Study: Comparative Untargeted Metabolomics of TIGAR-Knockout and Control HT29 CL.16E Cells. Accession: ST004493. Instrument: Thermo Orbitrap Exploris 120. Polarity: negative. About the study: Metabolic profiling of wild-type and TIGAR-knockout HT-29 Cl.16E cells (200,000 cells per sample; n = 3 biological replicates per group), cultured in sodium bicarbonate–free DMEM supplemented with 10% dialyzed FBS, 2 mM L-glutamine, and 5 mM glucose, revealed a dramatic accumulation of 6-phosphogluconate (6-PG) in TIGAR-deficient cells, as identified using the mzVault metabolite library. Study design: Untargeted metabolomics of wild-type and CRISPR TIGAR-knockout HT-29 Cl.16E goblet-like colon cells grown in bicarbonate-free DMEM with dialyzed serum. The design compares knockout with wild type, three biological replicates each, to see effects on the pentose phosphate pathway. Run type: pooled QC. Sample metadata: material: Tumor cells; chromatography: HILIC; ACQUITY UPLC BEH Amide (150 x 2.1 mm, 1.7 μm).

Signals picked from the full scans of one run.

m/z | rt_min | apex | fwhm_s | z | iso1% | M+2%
276.0296 | 4.63 | 8.8e4 | 10 | - | - | -
251.0039 | 4.63 | 8.8e4 | 2 | - | - | -
236.9529 | 4.63 | 8.2e4 | 12 | - | - | -
302.0635 | 4.63 | 7.4e4 | 4 | - | - | -
295.0244 | 4.63 | 1.7e5 | 7 | - | - | -
346.0325 | 4.63 | 1.6e5 | 3 | - | - | -
175.0183 | 4.63 | 1.2e5 | 3 | - | - | -
328.1152 | 4.63 | 9.7e4 | 4 | - | - | -
226.0835 | 4.64 | 6.6e5 | 13 | 1 | 12 | -
252.0628 | 4.64 | 6.3e5 | 3 | 1 | 11 | -
202.0836 | 4.64 | 3.5e5 | 2 | - | - | -
214.0834 | 4.64 | 3.3e5 | 2 | 1 | 9 | -
195.9059 | 4.64 | 2.4e5 | 4 | - | - | -
270.0733 | 4.64 | 2.3e5 | 3 | 1 | 14 | -
261.0553 | 4.64 | 2.1e5 | 9 | - | - | -
208.9348 | 4.64 | 2.1e5 | 4 | - | - | -
155.0286 | 4.64 | 1.6e5 | 2 | - | - | -
275.0886 | 4.64 | 1.5e5 | 2 | - | - | -
357.0062 | 4.64 | 1.3e5 | 2 | - | - | -
285.0843 | 4.64 | 9.9e4 | 7 | - | - | -
307.0722 | 4.64 | 8.3e4 | 4 | - | - | -
280.0567 | 4.64 | 7.7e4 | 2 | - | - | -
182.0937 | 4.64 | 7.5e4 | 9 | - | - | -
297.0398 | 4.64 | 7.1e4 | 3 | - | - | -
286.9120 | 4.64 | 6.9e4 | 3 | - | - | -
242.0785 | 4.64 | 4.7e5 | 7 | - | - | -
300.0298 | 4.64 | 3.2e5 | 2 | 1 | 11 | -
160.0378 | 4.64 | 1.6e5 | 3 | - | - | -
272.8833 | 4.64 | 1.6e5 | 14 | - | - | -
274.0682 | 4.64 | 1.6e5 | 3 | - | - | -
319.0151 | 4.64 | 1.3e5 | 9 | - | - | -
178.8432 | 4.64 | 1.2e5 | 13 | - | - | -
268.0575 | 4.64 | 1.1e5 | 6 | - | - | -
184.0729 | 4.64 | 8.4e4 | 4 | - | - | -
161.0218 | 4.64 | 8.1e4 | 4 | - | - | -
169.0257 | 4.64 | 8.1e4 | 6 | - | - | -
394.0990 | 4.64 | 7.2e4 | 2 | - | - | -
192.9114 | 4.64 | 7.2e4 | 5 | - | - | -
261.0736 | 4.64 | 7.0e4 | 2 | - | - | -
176.8953 | 4.64 | 7.0e4 | 10 | - | - | -
196.9034 | 4.64 | 6.8e4 | 4 | - | - | -
196.0729 | 4.65 | 1.6e5 | 3 | - | - | -
307.0502 | 4.65 | 9.8e4 | 9 | - | - | -
357.1088 | 4.65 | 9.5e4 | 7 | 1 | 31 | -
180.8405 | 4.65 | 9.0e4 | 13 | - | - | -
259.9634 | 4.65 | 7.5e4 | 2 | - | - | -
203.0498 | 4.65 | 7.1e4 | 4 | - | - | -
181.9860 | 4.65 | 1.4e5 | 3 | - | - | -
273.9661 | 4.66 | 1.8e5 | 2 | - | - | -
175.0383 | 4.66 | 1.3e5 | 2 | - | - | -
196.0228 | 4.67 | 3.3e5 | 2 | - | - | -
239.0675 | 4.67 | 3.3e5 | 2 | 1 | 10 | -
259.0049 | 4.67 | 2.4e5 | 4 | - | - | -
231.0987 | 4.67 | 1.8e5 | 3 | - | - | -
289.5479 | 4.67 | 1.4e5 | 4 | - | - | -
242.0436 | 4.67 | 3.2e5 | 3 | - | - | -
284.0526 | 4.67 | 1.3e5 | 4 | - | - | -
181.0256 | 4.67 | 1.1e5 | 4 | - | - | -
279.0602 | 4.67 | 7.4e4 | 2 | - | - | -
243.0277 | 4.68 | 4.0e5 | 2 | - | - | -
358.1250 | 4.68 | 7.6e4 | 5 | - | - | -
182.9749 | 4.68 | 1.2e5 | 17 | - | - | -
301.0793 | 4.68 | 8.0e4 | 3 | - | - | -
327.0508 | 4.68 | 7.8e4 | 3 | - | - | -
264.0603 | 4.68 | 7.3e4 | 8 | - | - | -
213.9581 | 4.69 | 9.4e4 | 3 | - | - | -
194.9400 | 4.69 | 8.9e4 | 32 | - | - | -
173.0569 | 4.69 | 7.2e4 | 15 | - | - | -
178.9838 | 4.70 | 2.1e5 | 23 | - | - | -
280.0558 | 4.70 | 1.7e5 | 3 | - | - | -
376.1179 | 4.70 | 1.3e5 | 3 | - | - | -
197.0932 | 4.71 | 6.3e5 | 59 | - | - | -
221.0308 | 4.71 | 2.1e5 | 30 | - | - | -
156.9599 | 4.71 | 1.4e5 | 8 | - | - | -
200.9498 | 4.71 | 1.1e5 | 8 | - | - | -
392.1130 | 4.72 | 1.2e5 | 3 | - | - | -
196.0017 | 4.72 | 4.3e5 | 3 | - | - | -
270.0732 | 4.72 | 3.4e5 | 3 | 1 | 11 | -
203.0540 | 4.72 | 1.6e5 | 4 | - | - | -
371.1359 | 4.72 | 8.1e4 | 3 | - | - | -
160.0378 | 4.73 | 1.3e5 | 2 | - | - | -
217.0481 | 4.73 | 2.3e5 | 6 | - | - | -
199.0726 | 4.73 | 8.4e4 | 3 | - | - | -
174.9472 | 4.73 | 7.4e4 | 19 | - | - | -
166.9752 | 4.74 | 6.0e5 | 3 | 1 | 4 | -
199.0014 | 4.74 | 3.2e5 | 3 | - | - | -
258.9681 | 4.74 | 1.1e5 | 4 | - | - | -
276.9787 | 4.74 | 8.2e4 | 5 | - | - | -
333.0597 | 4.75 | 8.3e4 | 5 | - | - | -
173.9576 | 4.75 | 1.6e5 | 9 | - | - | -
163.0614 | 4.75 | 1.4e5 | 5 | - | - | -
156.9442 | 4.75 | 1.3e5 | 9 | - | - | -
174.9548 | 4.75 | 1.1e5 | 9 | - | - | -
219.0453 | 4.76 | 8.4e4 | 5 | - | - | -
197.9936 | 4.76 | 7.1e4 | 9 | - | - | -
324.0273 | 4.76 | 2.9e5 | 3 | 1 | 12 | -
155.9471 | 4.76 | 1.9e5 | 12 | - | - | -
370.0685 | 4.76 | 1.2e5 | 4 | - | - | -
180.0668 | 4.76 | 1.0e5 | 13 | - | - | -
345.0870 | 4.76 | 8.1e4 | 4 | - | - | -
346.0085 | 4.76 | 6.8e4 | 3 | - | - | -
240.9800 | 4.77 | 1.9e5 | 2 | - | - | -
284.0348 | 4.78 | 5.1e5 | 4 | 1 | 11 | -
163.0027 | 4.78 | 3.5e5 | 2 | - | - | -
160.0377 | 4.78 | 1.4e5 | 3 | - | - | -
391.5708 | 4.78 | 4.1e5 | 2 | 2 | 39 | -
258.0555 | 4.78 | 3.6e5 | 4 | - | - | -
255.0884 | 4.78 | 2.4e5 | 3 | 1 | 15 | -
160.0253 | 4.78 | 2.1e5 | 4 | - | - | -
225.0518 | 4.79 | 4.8e5 | 3 | - | - | -
266.5449 | 4.79 | 3.4e5 | 2 | 2 | 23 | -
335.0840 | 4.79 | 2.2e5 | 4 | 1 | 12 | -
275.0345 | 4.79 | 2.0e5 | 3 | - | - | -
256.0399 | 4.79 | 1.8e5 | 3 | - | - | -
331.5554 | 4.79 | 1.6e5 | 2 | 2 | 21 | -
278.0456 | 4.79 | 1.1e5 | 4 | - | - | -
277.0499 | 4.79 | 9.2e4 | 3 | - | - | -
309.0223 | 4.79 | 8.3e4 | 2 | - | - | -
257.5397 | 4.79 | 7.7e4 | 2 | - | - | -
257.0427 | 4.79 | 7.0e4 | 3 | - | - | -
245.0894 | 4.79 | 9.2e4 | 2 | - | - | -
194.0671 | 4.79 | 8.5e4 | 14 | - | - | -
357.0481 | 4.80 | 6.8e4 | 4 | - | - | -
229.0120 | 4.81 | 2.7e5 | 5 | - | - | -
247.0936 | 4.81 | 2.0e5 | 2 | - | - | -
231.0986 | 4.81 | 9.0e4 | 2 | - | - | -
352.9964 | 4.81 | 3.2e5 | 2 | 1 | 10 | 50
356.9919 | 4.81 | 1.1e5 | 2 | - | - | -
302.0995 | 4.82 | 3.0e5 | 2 | - | - | -
259.0224 | 4.83 | 8.8e4 | 3 | - | - | -
276.9731 | 4.84 | 6.5e5 | 2 | 1 | 7 | -
236.9880 | 4.84 | 5.3e5 | 4 | - | - | -
308.9921 | 4.84 | 2.8e5 | 3 | - | - | -
314.9655 | 4.84 | 2.3e5 | 3 | - | - | -
355.0335 | 4.84 | 2.3e5 | 4 | - | - | -
235.9917 | 4.84 | 1.6e5 | 3 | - | - | -
196.9859 | 4.84 | 1.2e5 | 6 | - | - | -
217.0466 | 4.84 | 1.2e5 | 2 | - | - | -
160.0378 | 4.84 | 1.2e5 | 2 | - | - | -
292.9473 | 4.84 | 1.1e5 | 2 | - | - | -
331.9480 | 4.84 | 9.9e4 | 3 | - | - | -
217.0830 | 4.84 | 7.7e4 | 3 | - | - | -
275.0218 | 4.84 | 3.7e5 | 3 | - | - | -
278.9815 | 4.84 | 2.8e5 | 7 | 1 | 16 | -
154.9962 | 4.84 | 1.2e5 | 4 | - | - | -
274.0251 | 4.84 | 1.1e5 | 3 | - | - | -
175.0250 | 4.84 | 7.8e4 | 7 | - | - | -
320.0673 | 4.85 | 6.4e5 | 4 | - | - | -
151.0184 | 4.85 | 4.3e5 | 3 | - | - | -
381.0842 | 4.85 | 1.1e5 | 4 | - | - | -
184.9381 | 4.86 | 7.8e4 | 8 | - | - | -
153.0171 | 4.87 | 9.5e4 | 5 | - | - | -
268.1304 | 4.87 | 2.7e5 | 53 | - | - | -
366.1086 | 4.87 | 2.7e5 | 4 | - | - | -
203.0311 | 4.87 | 1.6e5 | 2 | - | - | -
359.1187 | 4.87 | 1.2e5 | 5 | - | - | -
277.0330 | 4.87 | 9.3e4 | 7 | - | - | -
243.0987 | 4.87 | 7.1e4 | 14 | - | - | -
161.0456 | 4.88 | 3.2e5 | 7 | 1 | 7 | -
208.0462 | 4.88 | 9.7e4 | 5 | - | - | -
154.0623 | 4.88 | 9.4e4 | 6 | - | - | -
394.1465 | 4.89 | 2.3e5 | 3 | - | - | -
361.0066 | 4.89 | 1.8e5 | 6 | 1 | 15 | -
247.0937 | 4.89 | 1.2e5 | 2 | - | - | -
289.0542 | 4.89 | 1.1e5 | 4 | - | - | -
283.0298 | 4.89 | 1.0e5 | 6 | - | - | -
249.0618 | 4.89 | 9.4e4 | 3 | - | - | -
192.0878 | 4.89 | 8.6e4 | 6 | - | - | -
164.9592 | 4.89 | 7.7e4 | 3 | - | - | -
166.0294 | 4.89 | 7.6e4 | 2 | - | - | -
298.9897 | 4.89 | 7.3e4 | 8 | - | - | -
297.0829 | 4.89 | 4.1e5 | 2 | 1 | 11 | -
178.0723 | 4.89 | 7.0e4 | 6 | - | - | -
379.0919 | 4.89 | 6.8e4 | 1 | - | - | -
374.0659 | 4.90 | 1.7e5 | 2 | 1 | 28 | -
239.0774 | 4.90 | 1.7e5 | 5 | - | - | -
333.0583 | 4.90 | 9.5e4 | 4 | - | - | -
324.0846 | 4.90 | 8.4e4 | 7 | - | - | -
362.1024 | 4.90 | 7.5e4 | 9 | - | - | -
275.0540 | 4.91 | 1.6e5 | 5 | - | - | -
375.0410 | 4.91 | 8.4e4 | 3 | - | - | -
264.1091 | 4.92 | 1.1e5 | 3 | - | - | -
342.0743 | 4.92 | 9.1e4 | 3 | - | - | -
192.5130 | 4.92 | 8.0e4 | 3 | - | - | -
218.1035 | 4.92 | 2.2e5 | 1 | - | - | -
371.1043 | 4.92 | 2.1e5 | 6 | - | - | -
208.9347 | 4.92 | 1.5e5 | 3 | - | - | -
160.0377 | 4.92 | 1.2e5 | 7 | - | - | -
298.0701 | 4.92 | 1.2e5 | 2 | - | - | -
277.0503 | 4.92 | 9.3e4 | 5 | - | - | -
398.1040 | 4.92 | 8.7e4 | 5 | - | - | -
250.9822 | 4.92 | 8.3e4 | 3 | - | - | -
373.1011 | 4.92 | 7.3e4 | 6 | - | - | -
300.0674 | 4.92 | 7.0e4 | 2 | - | - | -
268.0448 | 4.93 | 2.5e5 | 3 | 2 | 25 | -
178.8432 | 4.93 | 7.5e4 | 8 | - | - | -
233.0780 | 4.93 | 6.5e5 | 3 | 1 | 10 | -
285.0843 | 4.93 | 1.2e5 | 4 | - | - | -
279.0185 | 4.93 | 8.4e4 | 2 | - | - | -
253.0931 | 4.93 | 7.7e4 | 3 | - | - | -
